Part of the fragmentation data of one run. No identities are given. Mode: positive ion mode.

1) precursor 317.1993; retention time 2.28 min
91.0214, 47
93.0372, 39
105.0388, 100
107.0544, 52
119.0566, 62
121.0716, 44
131.0574, 66
133.0741, 70
143.0594, 62
145.0744, 99
147.0905, 46
149.0710, 42
155.0601, 36
157.0766, 74
159.0931, 60
161.0717, 57
163.0892, 35
167.0629, 33
169.0775, 64
171.0937, 50
173.0728, 34
173.1096, 39
181.0790, 44
183.0955, 46
185.1118, 35
187.0919, 37
197.1127, 47
209.1124, 46

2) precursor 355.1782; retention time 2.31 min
79.0152, 3
127.0557, 3
145.0751, 3
157.0738, 3
175.0884, 6
182.0778, 3
239.0393, 3
283.1486, 3
337.1656, 14
338.1711, 8
339.1844, 19
353.1596, 4
355.1775, 100

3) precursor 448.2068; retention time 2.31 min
123.0519, 2
135.0523, 2
136.0474, 6
137.0479, 2
159.0538, 1
173.0381, 2
201.0690, 1
202.0752, 4
208.1106, 4
209.1152, 2
222.1279, 3
243.0774, 2
244.0873, 2
271.1178, 2
272.1232, 7
273.1258, 2
297.0945, 2
317.1585, 1
359.1761, 3
370.1943, 1
371.1898, 2
384.2062, 100
385.2097, 32
386.2184, 6
387.1853, 2
433.1792, 3
445.2160, 2
448.2067, 53

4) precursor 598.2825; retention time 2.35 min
138.0320, 3
220.0576, 2
234.0469, 1
253.1154, 2
254.0657, 6
268.0460, 4
282.0656, 61
283.0694, 15
284.0674, 5
325.2027, 2
327.2174, 2
390.1602, 1
399.2051, 2
520.9637, 2
545.1341, 2
580.2732, 4
581.2881, 4
598.2828, 100

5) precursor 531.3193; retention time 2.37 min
81.0343, 1
129.0430, 1
156.0562, 26
157.0611, 3
185.0857, 15
186.0878, 2
215.0987, 100
216.1016, 16
274.8922, 1
358.2258, 3
372.2203, 1
381.1911, 2
399.2126, 2
411.1557, 1
513.3084, 1
531.3192, 5

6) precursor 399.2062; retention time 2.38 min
105.0395, 1
113.9315, 1
115.9288, 3
130.9721, 1
131.0586, 1
145.0743, 2
146.0768, 1
157.0766, 1
159.0900, 2
166.9986, 1
170.0864, 1
175.0880, 1
213.1148, 1
223.1317, 1
311.9449, 1
317.1612, 1
339.1810, 28
340.1841, 5
341.1929, 2
355.1803, 2
357.1931, 6
358.1985, 3
359.1526, 1
367.1460, 2
368.1438, 1
373.9582, 1
397.1900, 2
399.2058, 100

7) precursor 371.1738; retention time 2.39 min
93.0374, 9
119.0561, 9
121.0346, 7
145.0762, 5
157.0743, 6
163.0864, 6
169.0802, 6
181.0785, 7
201.0682, 6
209.1143, 8
211.0911, 6
211.1240, 5
215.0860, 5
215.1234, 8
247.9125, 11
251.1649, 7
271.9145, 6
273.0968, 6
287.1118, 5
297.9753, 6
327.1805, 16
331.9414, 6
337.1652, 14
341.1613, 6
353.1654, 24
355.1812, 8
369.1993, 9
371.1756, 100

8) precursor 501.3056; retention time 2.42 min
156.0560, 41
157.0587, 4
185.0856, 100
186.0891, 13
499.2608, 1

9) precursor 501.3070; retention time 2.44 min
156.0562, 48
157.0607, 5
185.0854, 100
186.0889, 15
187.0918, 1
358.2281, 1

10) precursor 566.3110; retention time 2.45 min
131.0219, 1
176.0470, 1
178.0629, 2
208.0768, 23
209.0799, 2
215.0985, 2
236.0742, 100
237.0767, 14
238.0814, 2
291.1549, 1
381.1887, 1
566.3120, 4

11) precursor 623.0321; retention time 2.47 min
289.9294, 5
331.9427, 7
351.9508, 6
353.9426, 4
393.9622, 16
395.9581, 4
413.9691, 9
415.9659, 9
455.9824, 15
457.9788, 5
475.9893, 14
477.9854, 29
540.0031, 78
541.0054, 9
558.0154, 22
623.0316, 100

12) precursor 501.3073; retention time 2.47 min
110.0666, 3
129.0413, 2
156.0559, 43
157.0598, 6
185.0854, 100
186.0886, 13
358.2334, 1
486.3147, 2

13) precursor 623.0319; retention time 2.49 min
289.9294, 6
331.9426, 9
351.9503, 7
353.9469, 4
393.9625, 20
395.9613, 4
413.9691, 13
415.9657, 13
455.9820, 18
457.9796, 5
475.9888, 19
477.9849, 33
478.9818, 4
540.0033, 85
541.0048, 11
558.0146, 28
623.0311, 100

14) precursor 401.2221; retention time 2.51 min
91.0217, 2
105.0385, 2
109.0712, 2
113.9367, 2
115.9295, 7
117.0423, 2
119.0567, 2
128.0350, 2
133.9444, 3
157.0769, 3
159.0915, 3
169.0744, 2
171.0931, 2
175.0883, 2
183.0935, 1
214.0901, 1
320.9665, 1
339.1447, 5
339.1803, 6
340.1796, 2
341.1630, 3
341.1984, 17
342.1987, 2
355.1712, 2
385.1934, 2
399.1701, 6
399.2094, 16
401.2227, 100

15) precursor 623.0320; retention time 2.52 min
269.9228, 4
289.9295, 6
331.9421, 10
351.9497, 7
353.9479, 4
373.9561, 4
393.9622, 17
413.9708, 12
415.9650, 12
455.9820, 16
457.9792, 4
475.9889, 19
477.9849, 31
540.0031, 92
541.0054, 10
558.0139, 28
623.0316, 100

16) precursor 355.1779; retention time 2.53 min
95.0522, 3
119.0550, 2
133.0740, 2
147.0919, 3
161.0777, 2
171.0936, 5
173.0375, 2
179.0619, 2
183.0974, 2
195.1011, 2
203.0925, 2
211.0937, 2
223.0487, 2
227.0766, 2
232.9126, 2
269.0334, 2
273.0774, 2
276.8778, 2
295.1445, 2
297.1273, 2
311.1853, 4
337.1650, 22
338.1634, 3
339.1826, 15
353.1632, 4
355.1775, 100

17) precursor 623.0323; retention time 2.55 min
289.9296, 5
331.9434, 8
351.9518, 8
393.9628, 15
395.9594, 4
413.9715, 9
415.9645, 10
455.9831, 14
457.9801, 6
475.9891, 16
477.9841, 30
478.9822, 4
540.0037, 78
541.0056, 9
558.0147, 25
623.0316, 100

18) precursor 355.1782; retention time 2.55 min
105.0404, 2
107.0529, 1
119.0560, 2
121.0387, 2
121.0718, 1
123.0515, 1
135.0508, 1
138.0651, 1
145.0724, 3
157.0763, 1
163.0898, 1
164.1236, 1
169.0748, 2
171.0928, 1
197.1077, 2
223.1323, 2
251.1644, 2
295.1885, 1
299.1483, 1
311.1856, 1
337.1683, 11
338.1722, 2
339.1810, 5
353.1627, 6
355.1781, 100

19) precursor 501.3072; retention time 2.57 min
129.0415, 1
156.0562, 46
157.0591, 6
185.0856, 100
186.0887, 16

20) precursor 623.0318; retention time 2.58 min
269.9218, 4
331.9427, 9
351.9512, 6
393.9631, 18
413.9702, 10
415.9655, 10
455.9826, 13
457.9760, 4
475.9890, 16
477.9851, 28
478.9781, 4
540.0040, 75
541.0062, 8
558.0151, 24
623.0319, 100

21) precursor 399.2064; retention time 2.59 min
121.0737, 1
133.9428, 1
161.1116, 1
171.0984, 1
175.1245, 1
185.1123, 1
321.1702, 1
339.1818, 28
340.1859, 6
341.1908, 1
357.1963, 1
393.9648, 1
397.1896, 1
399.2061, 100

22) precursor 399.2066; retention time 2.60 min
115.9318, 1
173.1118, 1
215.1216, 1
321.1708, 1
339.1825, 26
340.1857, 4
341.1920, 2
357.1931, 1
381.1955, 1
399.2064, 100

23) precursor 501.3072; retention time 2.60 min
156.0559, 42
157.0597, 5
185.0857, 100
186.0889, 12

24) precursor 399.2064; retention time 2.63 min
115.9319, 1
121.0357, 1
131.0615, 1
145.0758, 1
155.0612, 1
159.0919, 1
171.0949, 1
173.0750, 1
211.1307, 1
283.1520, 1
321.1730, 1
339.1823, 31
340.1863, 5
341.1941, 1
343.1779, 4
344.1763, 1
381.1925, 1
397.1906, 1
399.2059, 100

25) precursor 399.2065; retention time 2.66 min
95.0514, 1
105.0377, 1
115.9294, 2
117.0399, 2
119.0578, 2
133.9434, 1
145.0751, 1
169.0676, 1
171.0936, 1
183.0960, 1
198.1183, 1
199.0908, 1
215.1248, 1
223.0890, 1
229.9022, 1
240.9688, 1
283.1528, 1
318.1541, 1
339.1825, 20
340.1879, 4
341.1559, 1
341.1966, 4
343.1823, 4
345.1860, 1
357.1898, 3
358.2119, 1
397.1914, 1
399.2057, 100

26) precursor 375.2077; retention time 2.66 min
93.0375, 42
105.0386, 57
107.0555, 49
117.0405, 46
119.0556, 100
131.0573, 81
133.0734, 82
143.0593, 46
145.0751, 92
147.0553, 41
147.0915, 52
149.0704, 60
155.0620, 46
157.0767, 97
159.0934, 83
161.0728, 59
169.0786, 73
171.0941, 76
175.0886, 60
181.0787, 72
183.0956, 48
185.0738, 41
195.0962, 57
197.1120, 58
209.1138, 97
211.1280, 76
251.1627, 55
269.1751, 61

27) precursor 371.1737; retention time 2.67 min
79.0180, 9
93.0373, 8
117.0379, 9
129.0416, 9
131.0586, 20
133.0738, 15
143.0601, 11
145.0754, 13
149.0694, 10
157.0784, 13
159.0942, 12
163.0545, 12
163.0874, 10
181.0795, 10
198.0821, 10
199.0910, 11
201.0664, 9
209.1129, 11
211.1323, 9
296.1259, 17
297.1684, 9
313.1276, 9
325.1277, 11
327.1819, 12
353.1626, 24
353.9483, 8
355.1763, 12
371.1735, 100

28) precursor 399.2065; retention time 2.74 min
145.0730, 1
157.0778, 1
169.0782, 1
197.1099, 1
303.1456, 1
339.1824, 15
340.1849, 4
341.1971, 1
397.1884, 1
399.2061, 100

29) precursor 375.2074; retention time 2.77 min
105.0386, 75
107.0558, 66
109.0338, 49
119.0565, 92
121.0732, 48
131.0577, 86
133.0378, 56
133.0733, 90
143.0589, 86
145.0752, 100
147.0914, 89
157.0772, 78
159.0930, 78
161.0744, 64
169.0773, 70
171.0938, 75
173.1091, 52
181.0779, 65
183.0935, 48
185.1105, 73
195.0955, 74
197.1118, 58
209.1124, 78
211.1282, 77
251.1635, 48
297.1723, 59
315.1819, 56
375.2064, 50

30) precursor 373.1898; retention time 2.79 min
105.0392, 35
107.0549, 23
119.0549, 26
131.0573, 40
133.0735, 47
143.0591, 24
145.0735, 34
147.0908, 24
149.0714, 44
157.0774, 48
159.0915, 30
161.0726, 33
169.0787, 22
183.0954, 46
187.0905, 22
195.0963, 23
201.1076, 27
209.1115, 37
211.0943, 22
213.1090, 26
249.1474, 21
251.1605, 21
267.1578, 50
285.1696, 54
313.1685, 22
355.1778, 28
371.1757, 36
373.1900, 100

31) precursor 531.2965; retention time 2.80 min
105.0387, 3
135.0767, 3
136.0854, 15
150.0653, 3
156.0565, 3
183.0951, 5
185.0857, 7
200.1219, 6
218.1359, 4
234.1311, 29
235.1331, 6
236.1034, 7
236.1472, 22
237.1505, 3
278.1526, 4
372.1969, 3
413.2276, 7
431.2428, 8
454.2472, 5
471.2703, 6
472.2610, 6
473.2614, 4
474.2518, 3
513.2837, 59
514.2896, 18
515.2822, 24
516.2833, 6
531.2957, 100

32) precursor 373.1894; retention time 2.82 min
105.0400, 11
107.0544, 10
119.0562, 18
121.0352, 9
121.0736, 10
129.0421, 10
131.0581, 18
133.0713, 11
145.0750, 22
147.0543, 11
147.0896, 10
149.0721, 11
155.0601, 21
157.0767, 14
159.0926, 16
161.0716, 13
169.0777, 16
171.0912, 16
175.0894, 9
183.0967, 9
209.1101, 14
211.1316, 12
213.1071, 9
251.1628, 10
313.1279, 10
355.1755, 39
371.1778, 16
373.1891, 100

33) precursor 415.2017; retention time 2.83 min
119.0547, 6
121.0735, 9
131.0611, 5
133.0737, 6
145.0754, 6
147.0580, 8
173.0681, 5
175.0879, 6
177.0703, 6
185.1115, 5
295.1167, 6
309.1395, 7
327.1600, 9
335.1535, 7
337.1657, 79
338.1736, 16
341.1956, 7
353.1609, 86
354.1617, 19
355.1750, 62
356.1796, 14
357.1917, 16
371.1417, 12
389.1501, 9
397.1906, 50
399.2002, 6
413.1859, 64
415.2014, 100

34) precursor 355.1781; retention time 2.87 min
105.0380, 2
109.0318, 1
119.0570, 2
128.0330, 1
131.0591, 1
133.0749, 3
145.0752, 3
157.0775, 3
159.0595, 1
159.0924, 1
160.0980, 1
171.0927, 2
172.0646, 1
181.0771, 1
183.0929, 1
187.1254, 1
251.1598, 1
295.1197, 2
309.1720, 1
311.1881, 3
337.1660, 37
338.1682, 3
339.1822, 9
340.1824, 2
341.1953, 1
353.1574, 2
353.1985, 1
355.1776, 100

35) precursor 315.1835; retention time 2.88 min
93.0369, 35
105.0389, 93
107.0544, 57
119.0572, 98
131.0585, 75
133.0734, 100
143.0592, 70
145.0756, 81
147.0914, 96
149.0700, 42
157.0771, 90
159.0554, 46
159.0928, 52
161.0717, 41
169.0774, 59
171.0942, 73
173.0749, 39
181.0785, 68
183.0945, 57
185.1108, 49
187.0919, 36
195.0964, 61
197.1118, 49
199.0904, 49
201.1078, 37
209.1138, 63
211.1289, 43
213.1098, 42

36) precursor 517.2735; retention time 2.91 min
137.0327, 4
147.0914, 4
151.0513, 4
185.0888, 5
195.0759, 6
210.1214, 4
215.0976, 7
232.0481, 4
260.0845, 6
263.1464, 100
264.1504, 16
289.0909, 7
335.2110, 5
357.1494, 4
383.1746, 70
384.1786, 18
385.1742, 5
399.1997, 4
441.2262, 4
482.2628, 4
485.2561, 6
499.2592, 25
500.2664, 15
501.2685, 7
502.3480, 7
503.3460, 4
515.2688, 7
517.2760, 41

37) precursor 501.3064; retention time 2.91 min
109.0695, 1
137.0311, 1
156.0564, 39
157.0591, 7
171.0960, 1
185.0853, 100
186.0881, 12
255.0961, 1
311.1899, 1
329.1062, 1
358.2271, 2
373.1621, 1
415.1736, 2
433.1868, 1
499.2673, 6

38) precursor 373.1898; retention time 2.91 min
105.0389, 19
107.0536, 20
131.0576, 45
133.0736, 24
143.0586, 26
145.0750, 73
149.0704, 19
155.0617, 26
157.0751, 25
159.0904, 34
161.1096, 23
169.0772, 25
171.0953, 25
173.0729, 27
173.1093, 20
175.0872, 32
181.0800, 18
183.0927, 20
185.1123, 23
187.0892, 21
195.0965, 34
197.1121, 54
215.1243, 20
253.1770, 26
339.1474, 44
355.1777, 20
371.1741, 75
373.1907, 100

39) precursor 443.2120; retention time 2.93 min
70.0289, 2
107.0532, 1
111.0608, 5
131.0576, 1
150.0058, 1
161.0364, 4
163.0497, 1
165.0309, 82
166.0346, 9
191.0496, 3
208.0764, 8
222.0945, 4
234.0948, 2
235.0987, 1
262.1143, 3
263.1231, 3
276.1323, 2
277.1404, 33
278.1436, 9
339.1813, 2
385.1889, 2
399.2075, 14
400.2117, 6
401.2112, 1
443.2111, 100

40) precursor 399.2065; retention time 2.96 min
95.0519, 1
105.0384, 1
115.9296, 1
121.0332, 1
133.0716, 1
133.9429, 1
135.0549, 1
157.0773, 1
159.0906, 1
173.1100, 1
185.1119, 1
196.0735, 1
197.1082, 1
202.0756, 1
211.0873, 1
281.1351, 1
337.1686, 1
339.1821, 19
340.1827, 4
341.1619, 5
341.1949, 2
342.1606, 1
357.1935, 1
359.2086, 1
373.1573, 1
383.1689, 1
397.1888, 2
399.2068, 100

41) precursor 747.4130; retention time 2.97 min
339.1822, 4
341.1616, 13
354.1722, 4
355.1786, 6
357.1972, 5
361.2227, 2
369.1888, 3
371.1754, 26
371.2105, 65
372.1784, 5
372.2144, 18
373.1924, 4
385.1892, 18
386.1919, 5
387.2051, 41
388.2145, 6
397.1908, 14
398.1952, 3
399.2064, 100
400.2096, 24
401.2201, 19
402.2203, 3
403.2029, 6
413.1856, 7
414.1917, 2
415.2017, 9
417.2206, 4
445.2139, 2

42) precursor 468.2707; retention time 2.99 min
166.0608, 11
167.0654, 1
194.1076, 11
195.1092, 2
203.1219, 1
226.0990, 1
234.1289, 18
235.1339, 3
262.1745, 5
302.2003, 1
303.2158, 2
333.2288, 5
334.2316, 1
341.1633, 1
388.2734, 2
399.2032, 1
402.2589, 1
404.2698, 100
405.2729, 26
406.2791, 3
453.2440, 4
454.2469, 1
468.2701, 71

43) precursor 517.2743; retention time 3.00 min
116.0764, 8
165.0674, 8
178.0630, 32
179.0702, 15
189.0737, 9
193.0943, 24
194.0969, 8
195.0777, 100
196.0802, 12
208.0809, 9
215.0944, 9
232.0533, 17
236.0749, 11
263.1465, 28
299.1063, 11
315.1150, 11
328.1541, 19
335.2076, 47
353.1518, 9
354.1778, 9
357.1593, 10
372.1680, 11
383.1764, 30
441.2144, 10
499.2634, 49
500.2726, 25
500.3333, 15
517.2722, 53

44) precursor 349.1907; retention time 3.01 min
91.0209, 42
105.0386, 82
107.0551, 100
109.0343, 51
119.0564, 87
121.0720, 48
123.0512, 41
129.0422, 55
131.0575, 85
133.0739, 88
135.0538, 65
143.0587, 52
145.0744, 79
147.0918, 64
149.0701, 63
157.0757, 77
159.0553, 83
159.0926, 47
161.0709, 47
169.0771, 52
171.0955, 49
173.0722, 42
181.0783, 41
183.0939, 47
185.0752, 47
187.0903, 54
201.1057, 41
209.1131, 45

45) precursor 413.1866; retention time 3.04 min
105.0391, 2
107.0549, 2
121.0710, 2
135.0527, 3
157.0758, 2
159.0547, 2
169.0784, 3
171.0554, 2
173.0711, 2
195.0959, 4
209.1120, 2
213.1396, 2
225.1108, 2
225.1473, 2
255.1228, 3
309.1700, 2
335.1524, 5
337.1739, 2
353.1618, 92
354.1648, 19
355.1763, 5
369.1279, 2
371.1716, 8
395.1793, 2
399.2099, 2
411.1764, 2
411.2018, 2
413.1867, 100

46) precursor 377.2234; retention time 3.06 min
105.0384, 5
119.0572, 8
131.0587, 6
133.0735, 6
143.0592, 7
145.0749, 12
155.0602, 6
157.0765, 10
159.0924, 11
169.0780, 7
171.0935, 7
172.0669, 6
173.0737, 7
173.1093, 7
183.0950, 18
185.1102, 6
197.1118, 21
201.1062, 9
211.1284, 8
215.1246, 5
225.1085, 9
243.1208, 100
244.1250, 13
253.1792, 21
257.1387, 6
271.1908, 8
281.1761, 13
299.1883, 11

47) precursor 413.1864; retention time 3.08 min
95.0178, 1
105.0387, 1
107.0557, 1
119.0556, 1
143.0619, 1
145.0743, 1
183.0959, 1
197.1125, 1
243.1238, 1
309.1693, 2
335.1451, 1
353.1624, 100
354.1667, 23
355.1750, 5
356.1757, 2
371.1745, 3
372.1764, 1
411.1730, 2
413.1862, 90

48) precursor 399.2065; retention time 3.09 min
107.0164, 1
115.9286, 1
131.0576, 1
133.0724, 1
137.0331, 1
141.0449, 1
143.0597, 1
144.0543, 6
145.0747, 1
147.0919, 1
171.0943, 1
195.0930, 1
197.1146, 1
209.1123, 1
211.1286, 1
251.1568, 1
337.1635, 1
339.1825, 15
340.1870, 3
341.1636, 1
341.1968, 2
355.1705, 1
357.1949, 1
397.1911, 30
399.2056, 100

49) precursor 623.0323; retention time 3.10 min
289.9294, 6
331.9430, 9
351.9501, 5
393.9622, 18
395.9594, 4
413.9700, 12
415.9651, 10
455.9831, 15
457.9781, 5
475.9901, 18
477.9853, 29
540.0037, 82
541.0063, 8
558.0146, 27
623.0318, 100

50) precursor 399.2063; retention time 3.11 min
115.9308, 1
121.0761, 1
137.0352, 1
143.0612, 1
144.0543, 3
145.0748, 1
157.0732, 1
159.0944, 1
161.0779, 1
169.0777, 1
171.0917, 1
173.1147, 1
185.1109, 1
201.1076, 1
209.1136, 1
215.1250, 1
337.1656, 2
338.1634, 1
339.1829, 19
340.1863, 4
341.1954, 4
355.1767, 1
356.1842, 1
357.1921, 1
383.2087, 1
391.1743, 1
397.1888, 24
399.2066, 100

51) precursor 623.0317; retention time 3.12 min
289.9299, 5
331.9425, 8
351.9495, 5
353.9460, 4
393.9625, 16
413.9692, 9
415.9655, 11
455.9823, 16
457.9800, 5
475.9883, 16
477.9853, 29
478.9825, 4
540.0038, 79
541.0050, 8
558.0149, 25
623.0317, 100

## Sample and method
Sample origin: Sarcophyton glaucum
Mass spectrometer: maXis
This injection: genotype: clade F; extract: dichloromethane-methanol (1:1); material: soft coral tissue, dried; method: C18 reverse phase, ESI positive, maXis; latitude and longitude as deposited: 7.27 N, 134.53 E
Study: Sarcophyton coral samples from Palau
